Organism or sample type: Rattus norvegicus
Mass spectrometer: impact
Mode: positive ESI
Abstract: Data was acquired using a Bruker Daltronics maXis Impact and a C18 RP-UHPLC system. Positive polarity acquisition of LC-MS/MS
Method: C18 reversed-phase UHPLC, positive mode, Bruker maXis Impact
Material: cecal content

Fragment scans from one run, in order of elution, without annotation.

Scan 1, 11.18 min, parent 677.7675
mass  int
677.767  100
447.273  5
117.087  4
453.275  4
505.316  4
419.243  4
482.294  3
395.237  3
563.353  3
593.359  3
389.235  3
409.255  3
477.287  3
361.206  3
438.271  3
621.396  2
424.257  2
511.314  2
651.403  2
535.328  2
175.127  2
99.076  2
482.799  2
366.216  2
313.188  2
431.261  2
351.209  2
115.071  2

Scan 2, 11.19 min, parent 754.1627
mass  int
117.087  100
99.076  94
751.140  92
157.116  81
751.474  74
175.125  73
750.808  65
233.168  61
177.105  57
751.815  56
750.467  53
563.354  52
711.425  52
549.335  48
461.268  44
519.314  44
621.389  42
87.041  42
505.316  42
706.785  42
433.259  40
447.270  40
133.080  40
115.069  39
737.474  39
438.273  39
453.278  38
405.230  37

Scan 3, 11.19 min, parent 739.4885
mass  int
736.468  100
736.135  93
736.800  86
117.086  44
737.140  37
692.110  32
737.468  31
692.441  30
175.126  27
482.295  26
405.234  23
505.315  22
99.076  22
453.274  19
446.269  19
579.348  18
692.779  17
593.371  17
419.241  17
157.117  17
417.248  17
233.166  16
637.394  16
186.116  16
709.444  16
424.258  15
504.307  15
477.284  15

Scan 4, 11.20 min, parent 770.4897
mass  int
770.490  100
447.269  6
117.086  5
563.344  5
505.309  5
621.390  4
175.127  4
679.433  4
389.228  4
737.472  4
157.115  4
438.272  3
115.072  3
407.210  3
483.286  3
99.076  3
592.358  3
380.233  3
233.164  3
755.450  3
157.099  3
349.171  3
651.398  3
409.249  3
476.784  3
133.081  2
87.042  2
534.317  2

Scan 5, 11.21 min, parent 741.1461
mass  int
741.145  100
117.087  6
692.453  5
692.111  4
438.276  4
475.293  4
424.264  4
446.271  3
447.280  3
737.473  3
417.250  3
453.281  3
175.126  3
439.262  3
419.247  3
504.314  3
695.434  3
533.335  3
477.291  2
157.116  2
172.104  2
505.315  2
563.354  2
133.082  2
460.287  2
463.276  2
651.411  2
115.072  2

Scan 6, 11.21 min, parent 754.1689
mass  int
117.088  100
750.816  77
175.128  70
621.397  56
447.276  46
233.168  42
157.115  40
751.477  38
751.140  37
99.077  36
711.426  33
186.120  33
750.470  33
177.110  32
133.082  32
115.071  32
512.306  32
389.243  31
87.042  31
679.441  30
489.304  29
563.357  29
371.229  28
737.472  28
541.338  28
409.252  27
439.266  27
677.433  26

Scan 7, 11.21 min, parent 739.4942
mass  int
736.469  100
736.139  71
736.807  66
117.088  52
737.477  46
175.128  44
157.118  41
692.111  36
99.076  35
87.041  35
447.276  34
563.355  27
679.435  27
233.166  27
651.409  24
446.267  22
482.299  21
395.238  20
361.207  20
453.282  20
133.082  19
535.324  19
186.118  19
497.310  19
417.250  19
607.384  18
737.142  18
692.450  18

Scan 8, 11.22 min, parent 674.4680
mass  int
117.087  100
419.248  80
389.236  76
175.127  69
438.273  68
477.286  64
621.398  64
447.277  64
563.361  63
424.259  63
482.297  62
505.317  61
511.322  58
380.234  56
395.237  55
535.324  54
651.407  54
453.278  51
409.255  51
157.119  49
361.206  40
233.168  40
593.370  40
366.219  37
313.191  34
409.752  34
99.078  34
115.072  33

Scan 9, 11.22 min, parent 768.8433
mass  int
175.127  100
117.089  86
505.314  80
447.276  71
621.396  66
765.487  65
765.825  63
679.437  60
157.116  55
99.077  55
737.474  54
476.281  52
563.349  49
755.448  49
534.322  47
349.175  44
157.098  43
380.238  41
447.767  40
592.359  38
438.270  36
233.172  36
133.082  36
389.235  35
563.847  33
409.256  33
505.796  33
467.794  32

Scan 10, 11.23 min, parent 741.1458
mass  int
741.147  100
117.088  6
175.129  4
133.082  3
737.482  3
157.118  3
607.385  3
563.362  3
233.168  2
490.303  2
99.077  2
409.256  2
497.308  2
709.450  2
725.442  2
417.252  2
447.278  2
475.293  2
692.114  2
446.271  2
621.396  2
477.292  2
679.438  2
461.286  2
87.042  2
723.468  2
419.250  2
491.304  2

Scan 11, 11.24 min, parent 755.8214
mass  int
755.821  100
117.087  6
175.126  3
447.278  3
425.251  3
621.395  3
679.429  3
157.117  3
711.430  3
389.240  3
737.481  3
483.287  3
233.169  3
505.321  2
467.296  2
87.042  2
454.270  2
396.227  2
653.388  2
89.057  2
438.278  2
563.356  2
454.772  2
570.852  2
173.093  2
496.310  2
133.082  2
99.078  2

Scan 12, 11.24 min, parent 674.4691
mass  int
117.087  100
447.279  83
563.358  77
453.279  76
482.300  76
505.317  72
389.241  71
621.399  71
419.248  65
233.168  64
175.129  64
651.413  62
424.258  62
477.290  61
395.240  59
409.258  59
511.320  58
593.372  58
496.316  54
467.293  50
313.188  49
157.117  47
361.212  47
351.217  47
380.236  47
438.276  45
535.330  45
453.778  42
